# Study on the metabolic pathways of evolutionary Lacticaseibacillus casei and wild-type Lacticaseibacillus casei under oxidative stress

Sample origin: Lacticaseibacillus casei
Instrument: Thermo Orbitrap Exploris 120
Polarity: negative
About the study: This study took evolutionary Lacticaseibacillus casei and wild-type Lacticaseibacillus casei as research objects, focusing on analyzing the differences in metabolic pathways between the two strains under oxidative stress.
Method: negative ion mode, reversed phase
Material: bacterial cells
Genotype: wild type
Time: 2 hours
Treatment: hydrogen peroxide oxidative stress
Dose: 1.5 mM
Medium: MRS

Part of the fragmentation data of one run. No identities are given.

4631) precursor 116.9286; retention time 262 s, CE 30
| m/z | rel. int. |
|---|---|
| 73.029 | 52 |
| 99.009 | 5 |
| 99.926 | 19 |
| 116.929 | 999 |

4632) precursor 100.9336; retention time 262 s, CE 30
| m/z | rel. int. |
|---|---|
| 55.019 | 7 |
| 57.035 | 15 |
| 59.014 | 17 |
| 73.029 | 47 |
| 100.934 | 999 |

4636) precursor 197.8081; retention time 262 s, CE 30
| m/z | rel. int. |
|---|---|
| 160.842 | 273 |
| 162.839 | 713 |
| 197.808 | 999 |

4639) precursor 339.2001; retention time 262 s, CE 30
| m/z | rel. int. |
|---|---|
| 194.085 | 11 |
| 245.290 | 10 |
| 303.922 | 11 |
| 339.200 | 999 |

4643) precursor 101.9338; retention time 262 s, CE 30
| m/z | rel. int. |
|---|---|
| 57.035 | 15 |
| 58.030 | 34 |
| 59.014 | 19 |
| 73.029 | 49 |
| 74.025 | 30 |
| 85.025 | 15 |
| 101.934 | 999 |

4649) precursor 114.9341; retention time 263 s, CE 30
| m/z | rel. int. |
|---|---|
| 71.014 | 45 |
| 71.050 | 25 |
| 97.931 | 16 |
| 114.934 | 999 |

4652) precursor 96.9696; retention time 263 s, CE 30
| m/z | rel. int. |
|---|---|
| 78.959 | 843 |
| 96.970 | 999 |

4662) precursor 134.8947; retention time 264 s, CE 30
| m/z | rel. int. |
|---|---|
| 99.926 | 5 |
| 134.895 | 999 |

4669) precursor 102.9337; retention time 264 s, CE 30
| m/z | rel. int. |
|---|---|
| 57.035 | 193 |
| 59.014 | 191 |
| 84.939 | 48 |
| 86.950 | 63 |
| 102.932 | 999 |

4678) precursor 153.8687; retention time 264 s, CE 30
| m/z | rel. int. |
|---|---|
| 42.015 | 10 |
| 109.029 | 13 |
| 110.061 | 13 |
| 112.040 | 16 |
| 125.025 | 10 |
| 134.110 | 10 |
| 153.869 | 999 |

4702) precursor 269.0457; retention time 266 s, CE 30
| m/z | rel. int. |
|---|---|
| 268.969 | 6 |
| 269.045 | 999 |
| 269.105 | 7 |
| 269.121 | 7 |

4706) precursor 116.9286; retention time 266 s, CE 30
| m/z | rel. int. |
|---|---|
| 73.030 | 31 |
| 99.926 | 19 |
| 116.929 | 999 |

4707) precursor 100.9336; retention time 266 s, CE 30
| m/z | rel. int. |
|---|---|
| 57.035 | 8 |
| 59.014 | 13 |
| 73.029 | 35 |
| 100.934 | 999 |

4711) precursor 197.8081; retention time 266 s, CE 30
| m/z | rel. int. |
|---|---|
| 160.842 | 275 |
| 162.839 | 728 |
| 197.808 | 999 |

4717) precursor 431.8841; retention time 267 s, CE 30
| m/z | rel. int. |
|---|---|
| 160.842 | 36 |
| 162.839 | 999 |

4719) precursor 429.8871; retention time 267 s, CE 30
| m/z | rel. int. |
|---|---|
| 160.842 | 999 |

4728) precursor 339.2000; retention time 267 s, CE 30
| m/z | rel. int. |
|---|---|
| 107.086 | 7 |
| 146.939 | 13 |
| 183.013 | 7 |
| 208.826 | 11 |
| 208.959 | 14 |
| 303.921 | 7 |
| 339.200 | 999 |

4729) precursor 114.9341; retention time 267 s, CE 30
| m/z | rel. int. |
|---|---|
| 41.999 | 7 |
| 49.946 | 6 |
| 59.014 | 13 |
| 71.014 | 25 |
| 71.050 | 9 |
| 97.931 | 17 |
| 99.926 | 7 |
| 114.934 | 999 |

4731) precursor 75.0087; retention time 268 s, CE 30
| m/z | rel. int. |
|---|---|
| 72.993 | 16 |
| 75.009 | 999 |

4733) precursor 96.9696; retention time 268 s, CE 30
| m/z | rel. int. |
|---|---|
| 78.959 | 878 |
| 96.970 | 999 |

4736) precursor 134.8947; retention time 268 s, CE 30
| m/z | rel. int. |
|---|---|
| 134.047 | 12 |
| 134.866 | 47 |
| 134.895 | 999 |
| 134.922 | 8 |
| 135.031 | 11 |

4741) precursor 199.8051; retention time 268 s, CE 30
| m/z | rel. int. |
|---|---|
| 162.839 | 538 |
| 164.836 | 470 |
| 199.805 | 999 |

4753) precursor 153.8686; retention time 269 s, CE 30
| m/z | rel. int. |
|---|---|
| 78.104 | 8 |
| 109.029 | 11 |
| 153.869 | 999 |

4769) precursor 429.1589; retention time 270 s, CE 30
| m/z | rel. int. |
|---|---|
| 96.970 | 60 |
| 100.933 | 354 |
| 116.928 | 288 |
| 160.842 | 999 |
| 184.850 | 48 |
| 237.023 | 83 |
| 277.054 | 50 |
| 293.049 | 235 |
| 375.127 | 289 |
| 393.136 | 259 |
| 429.158 | 100 |

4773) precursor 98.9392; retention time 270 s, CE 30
| m/z | rel. int. |
|---|---|
| 55.019 | 131 |
| 71.014 | 86 |
| 98.939 | 999 |

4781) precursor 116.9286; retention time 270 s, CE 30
| m/z | rel. int. |
|---|---|
| 73.029 | 21 |
| 99.926 | 20 |
| 116.929 | 999 |

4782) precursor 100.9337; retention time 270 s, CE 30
| m/z | rel. int. |
|---|---|
| 57.035 | 5 |
| 59.014 | 7 |
| 73.029 | 23 |
| 100.934 | 999 |

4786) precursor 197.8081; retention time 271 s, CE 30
| m/z | rel. int. |
|---|---|
| 160.842 | 284 |
| 162.839 | 705 |
| 197.808 | 999 |

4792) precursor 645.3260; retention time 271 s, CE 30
| m/z | rel. int. |
|---|---|
| 78.959 | 154 |
| 96.970 | 26 |
| 152.996 | 305 |
| 171.006 | 795 |
| 553.279 | 243 |
| 571.291 | 25 |
| 645.326 | 999 |

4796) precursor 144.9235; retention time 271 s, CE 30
| m/z | rel. int. |
|---|---|
| 100.934 | 999 |

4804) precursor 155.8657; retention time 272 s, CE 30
| m/z | rel. int. |
|---|---|
| 52.927 | 16 |
| 112.041 | 17 |
| 114.911 | 17 |
| 155.866 | 999 |

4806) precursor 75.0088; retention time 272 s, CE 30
| m/z | rel. int. |
|---|---|
| 72.993 | 18 |
| 75.009 | 999 |

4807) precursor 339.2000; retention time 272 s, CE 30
| m/z | rel. int. |
|---|---|
| 126.953 | 5 |
| 146.938 | 10 |
| 191.063 | 6 |
| 208.826 | 7 |
| 243.154 | 5 |
| 257.999 | 5 |
| 339.200 | 999 |

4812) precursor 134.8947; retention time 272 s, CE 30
| m/z | rel. int. |
|---|---|
| 134.047 | 12 |
| 134.867 | 53 |
| 134.895 | 999 |
| 134.922 | 8 |
| 135.032 | 13 |

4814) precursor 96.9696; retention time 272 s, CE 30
| m/z | rel. int. |
|---|---|
| 78.959 | 913 |
| 96.970 | 999 |

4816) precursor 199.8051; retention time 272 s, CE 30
| m/z | rel. int. |
|---|---|
| 125.874 | 16 |
| 162.839 | 513 |
| 164.836 | 474 |
| 199.805 | 999 |

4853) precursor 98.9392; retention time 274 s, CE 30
| m/z | rel. int. |
|---|---|
| 55.019 | 92 |
| 71.014 | 29 |
| 91.065 | 14 |
| 98.939 | 999 |

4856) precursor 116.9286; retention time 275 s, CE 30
| m/z | rel. int. |
|---|---|
| 73.029 | 16 |
| 99.926 | 20 |
| 116.929 | 999 |

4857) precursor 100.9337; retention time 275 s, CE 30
| m/z | rel. int. |
|---|---|
| 73.029 | 17 |
| 100.934 | 999 |

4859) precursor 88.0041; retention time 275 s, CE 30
| m/z | rel. int. |
|---|---|
| 43.019 | 888 |
| 44.014 | 141 |
| 59.014 | 134 |
| 71.014 | 78 |
| 88.004 | 999 |

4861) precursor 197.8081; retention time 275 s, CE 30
| m/z | rel. int. |
|---|---|
| 160.842 | 272 |
| 162.839 | 732 |
| 197.808 | 999 |

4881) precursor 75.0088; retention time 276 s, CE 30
| m/z | rel. int. |
|---|---|
| 72.993 | 19 |
| 75.009 | 999 |

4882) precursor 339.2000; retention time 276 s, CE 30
| m/z | rel. int. |
|---|---|
| 146.938 | 6 |
| 339.200 | 999 |

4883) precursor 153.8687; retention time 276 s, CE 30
| m/z | rel. int. |
|---|---|
| 82.030 | 11 |
| 91.863 | 9 |
| 112.041 | 13 |
| 153.869 | 999 |

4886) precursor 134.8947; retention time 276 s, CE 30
| m/z | rel. int. |
|---|---|
| 134.047 | 12 |
| 134.866 | 44 |
| 134.895 | 999 |
| 134.922 | 8 |
| 135.031 | 12 |

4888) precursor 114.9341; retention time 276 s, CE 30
| m/z | rel. int. |
|---|---|
| 59.014 | 7 |
| 71.014 | 12 |
| 71.050 | 7 |
| 97.931 | 21 |
| 99.926 | 15 |
| 114.934 | 999 |

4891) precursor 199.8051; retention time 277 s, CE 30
| m/z | rel. int. |
|---|---|
| 99.925 | 17 |
| 155.144 | 24 |
| 156.103 | 17 |
| 162.839 | 534 |
| 164.836 | 480 |
| 199.805 | 999 |

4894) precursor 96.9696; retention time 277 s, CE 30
| m/z | rel. int. |
|---|---|
| 78.959 | 848 |
| 96.970 | 999 |

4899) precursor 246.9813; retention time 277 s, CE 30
| m/z | rel. int. |
|---|---|
| 116.929 | 33 |
| 130.993 | 630 |
| 208.825 | 22 |
| 210.820 | 25 |
| 246.981 | 999 |

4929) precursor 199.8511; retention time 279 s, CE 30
| m/z | rel. int. |
|---|---|
| 155.145 | 39 |
| 156.103 | 36 |
| 162.839 | 999 |
| 164.836 | 871 |
| 199.851 | 483 |

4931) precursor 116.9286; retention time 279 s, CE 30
| m/z | rel. int. |
|---|---|
| 73.030 | 11 |
| 99.926 | 21 |
| 116.929 | 999 |

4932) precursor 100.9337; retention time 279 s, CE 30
| m/z | rel. int. |
|---|---|
| 59.014 | 5 |
| 73.029 | 14 |
| 100.934 | 999 |

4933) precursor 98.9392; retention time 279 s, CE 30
| m/z | rel. int. |
|---|---|
| 55.019 | 59 |
| 64.988 | 10 |
| 71.014 | 35 |
| 98.939 | 999 |

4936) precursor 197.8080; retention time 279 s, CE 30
| m/z | rel. int. |
|---|---|
| 160.842 | 258 |
| 162.839 | 710 |
| 197.808 | 999 |

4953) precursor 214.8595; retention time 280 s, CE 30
| m/z | rel. int. |
|---|---|
| 59.014 | 745 |
| 114.935 | 154 |
| 116.928 | 233 |
| 125.873 | 58 |
| 136.938 | 54 |
| 158.805 | 44 |
| 197.119 | 54 |
| 197.857 | 913 |
| 214.859 | 999 |

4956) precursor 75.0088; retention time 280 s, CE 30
| m/z | rel. int. |
|---|---|
| 72.993 | 15 |
| 75.009 | 999 |

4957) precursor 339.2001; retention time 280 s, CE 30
| m/z | rel. int. |
|---|---|
| 146.939 | 6 |
| 199.853 | 8 |
| 339.200 | 999 |

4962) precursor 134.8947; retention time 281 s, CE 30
| m/z | rel. int. |
|---|---|
| 99.926 | 6 |
| 134.895 | 999 |

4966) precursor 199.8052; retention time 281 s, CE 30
| m/z | rel. int. |
|---|---|
| 99.926 | 19 |
| 155.144 | 21 |
| 162.839 | 521 |
| 164.836 | 464 |
| 199.805 | 999 |

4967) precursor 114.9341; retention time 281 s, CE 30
| m/z | rel. int. |
|---|---|
| 71.014 | 7 |
| 97.931 | 24 |
| 99.926 | 6 |
| 114.934 | 999 |

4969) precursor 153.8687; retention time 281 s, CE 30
| m/z | rel. int. |
|---|---|
| 82.030 | 12 |
| 118.900 | 11 |
| 153.869 | 999 |

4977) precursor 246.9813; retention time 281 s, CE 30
| m/z | rel. int. |
|---|---|
| 116.928 | 26 |
| 130.993 | 605 |
| 208.824 | 18 |
| 246.981 | 999 |

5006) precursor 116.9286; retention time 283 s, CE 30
| m/z | rel. int. |
|---|---|
| 73.029 | 9 |
| 99.926 | 22 |
| 116.929 | 999 |

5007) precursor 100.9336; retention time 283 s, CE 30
| m/z | rel. int. |
|---|---|
| 73.029 | 12 |
| 100.934 | 999 |

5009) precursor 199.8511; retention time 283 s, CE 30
| m/z | rel. int. |
|---|---|
| 99.926 | 40 |
| 155.144 | 45 |
| 162.839 | 999 |
| 164.836 | 946 |
| 199.851 | 649 |

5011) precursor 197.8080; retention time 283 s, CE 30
| m/z | rel. int. |
|---|---|
| 160.842 | 272 |
| 162.839 | 728 |
| 197.808 | 999 |

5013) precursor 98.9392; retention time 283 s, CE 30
| m/z | rel. int. |
|---|---|
| 55.019 | 52 |
| 60.993 | 8 |
| 63.019 | 8 |
| 71.014 | 28 |
| 98.939 | 999 |

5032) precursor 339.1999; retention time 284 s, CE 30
| m/z | rel. int. |
|---|---|
| 146.938 | 7 |
| 199.851 | 17 |
| 208.824 | 6 |
| 226.941 | 7 |
| 339.200 | 999 |

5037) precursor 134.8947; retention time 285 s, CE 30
| m/z | rel. int. |
|---|---|
| 134.047 | 11 |
| 134.867 | 41 |
| 134.895 | 999 |
| 134.916 | 5 |
| 134.922 | 7 |
| 135.031 | 9 |

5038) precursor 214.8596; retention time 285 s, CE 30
| m/z | rel. int. |
|---|---|
| 59.014 | 488 |
| 114.934 | 160 |
| 116.928 | 226 |
| 146.901 | 32 |
| 153.128 | 30 |
| 197.857 | 902 |
| 214.859 | 999 |

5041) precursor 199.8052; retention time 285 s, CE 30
| m/z | rel. int. |
|---|---|
| 99.926 | 17 |
| 158.061 | 21 |
| 162.839 | 508 |
| 164.836 | 458 |
| 199.805 | 999 |

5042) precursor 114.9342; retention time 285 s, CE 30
| m/z | rel. int. |
|---|---|
| 71.014 | 5 |
| 97.931 | 20 |
| 99.926 | 8 |
| 114.934 | 999 |

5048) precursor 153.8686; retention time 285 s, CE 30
| m/z | rel. int. |
|---|---|
| 62.972 | 8 |
| 82.030 | 10 |
| 153.869 | 999 |

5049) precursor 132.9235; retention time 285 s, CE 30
| m/z | rel. int. |
|---|---|
| 71.014 | 37 |
| 100.934 | 247 |
| 115.921 | 999 |
| 116.921 | 37 |
| 132.923 | 343 |

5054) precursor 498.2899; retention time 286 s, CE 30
| m/z | rel. int. |
|---|---|
| 89.024 | 31 |
| 152.995 | 16 |
| 269.249 | 77 |
| 270.252 | 69 |
| 498.289 | 999 |

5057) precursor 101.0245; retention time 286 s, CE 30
| m/z | rel. int. |
|---|---|
| 73.030 | 846 |
| 101.024 | 999 |

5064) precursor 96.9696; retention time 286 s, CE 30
| m/z | rel. int. |
|---|---|
| 78.959 | 915 |
| 96.970 | 999 |

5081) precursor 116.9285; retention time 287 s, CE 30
| m/z | rel. int. |
|---|---|
| 73.030 | 7 |
| 99.926 | 19 |
| 116.929 | 999 |

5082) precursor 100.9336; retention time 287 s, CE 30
| m/z | rel. int. |
|---|---|
| 73.029 | 9 |
| 100.934 | 999 |

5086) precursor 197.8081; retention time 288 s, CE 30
| m/z | rel. int. |
|---|---|
| 160.842 | 280 |
| 162.839 | 728 |
| 197.808 | 999 |

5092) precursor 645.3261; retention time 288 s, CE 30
| m/z | rel. int. |
|---|---|
| 78.959 | 162 |
| 152.996 | 325 |
| 171.006 | 877 |
| 553.279 | 281 |
| 645.326 | 999 |

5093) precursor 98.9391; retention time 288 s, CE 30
| m/z | rel. int. |
|---|---|
| 55.019 | 40 |
| 71.014 | 26 |
| 98.939 | 999 |

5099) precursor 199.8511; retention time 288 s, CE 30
| m/z | rel. int. |
|---|---|
| 155.144 | 34 |
| 162.839 | 999 |
| 164.836 | 879 |
| 199.851 | 703 |

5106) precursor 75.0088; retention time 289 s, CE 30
| m/z | rel. int. |
|---|---|
| 72.993 | 17 |
| 75.009 | 999 |

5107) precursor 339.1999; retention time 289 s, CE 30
| m/z | rel. int. |
|---|---|
| 146.939 | 8 |
| 199.851 | 22 |
| 238.836 | 5 |
| 244.908 | 5 |
| 262.919 | 7 |
| 301.979 | 12 |
| 302.980 | 11 |
| 339.200 | 999 |

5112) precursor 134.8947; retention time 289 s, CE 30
| m/z | rel. int. |
|---|---|
| 134.047 | 9 |
| 134.868 | 31 |
| 134.895 | 999 |
| 134.916 | 5 |
| 134.922 | 8 |
| 135.031 | 12 |

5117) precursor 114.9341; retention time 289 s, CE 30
| m/z | rel. int. |
|---|---|
| 71.014 | 6 |
| 97.931 | 26 |
| 99.926 | 8 |
| 114.934 | 999 |

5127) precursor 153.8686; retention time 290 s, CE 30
| m/z | rel. int. |
|---|---|
| 41.057 | 8 |
| 77.949 | 7 |
| 112.041 | 13 |
| 153.869 | 999 |

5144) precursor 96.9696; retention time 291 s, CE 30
| m/z | rel. int. |
|---|---|
| 45.970 | 33 |
| 78.959 | 980 |
| 96.970 | 999 |

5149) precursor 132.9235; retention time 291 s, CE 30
| m/z | rel. int. |
|---|---|
| 100.934 | 251 |
| 115.921 | 999 |
| 116.921 | 31 |
| 132.923 | 338 |

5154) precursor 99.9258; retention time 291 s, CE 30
| m/z | rel. int. |
|---|---|
| 73.029 | 13 |
| 83.931 | 16 |
| 99.926 | 999 |
